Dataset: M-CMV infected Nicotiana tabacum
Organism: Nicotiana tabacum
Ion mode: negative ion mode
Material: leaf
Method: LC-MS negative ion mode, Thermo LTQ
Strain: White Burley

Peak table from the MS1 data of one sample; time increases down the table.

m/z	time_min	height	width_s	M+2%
787.7	5.59	2.0e3	5	-
768.8	5.59	2.0e3	3	-
845.7	5.59	5.5e3	8	-
862.8	5.59	3.7e3	5	-
128.1	5.59	3.7e3	16	-
423.3	5.59	3.7e3	9	-
434.6	5.59	2.0e3	5	-
825.7	5.59	1.8e3	2	-
174.1	5.59	1.8e3	14	-
479.5	5.59	1.7e3	10	-
929.6	5.59	1.0e3	3	-
415.1	5.60	3.6e3	2	-
538.6	5.60	2.6e3	9	-
711.5	5.60	2.2e3	6	-
573.4	5.60	8.4e2	2	-
861.7	5.61	3.9e3	9	-
321.4	5.61	3.5e3	2	-
382.8	5.61	2.3e3	4	-
970.8	5.61	2.1e3	2	-
111.0	5.61	1.5e3	2	-
822.6	5.61	1.2e3	6	-
849.8	5.61	1.1e3	4	-
498.6	5.61	8.0e2	3	-
578.3	5.61	4.6e3	3	-
853.5	5.61	3.7e3	4	-
613.3	5.61	3.6e3	2	-
626.9	5.61	3.3e3	2	-
465.5	5.61	3.2e3	4	-
428.9	5.61	2.9e3	5	-
314.6	5.61	2.1e3	2	-
836.8	5.61	1.9e3	4	-
812.5	5.61	1.4e3	4	-
695.3	5.61	1.3e3	6	-
801.0	5.61	1.2e3	2	-
591.8	5.62	5.7e3	3	-
313.4	5.62	3.7e3	2	-
529.6	5.62	2.8e3	5	-
549.8	5.62	1.8e3	3	-
696.7	5.62	1.7e3	3	-
796.6	5.62	1.7e3	2	-
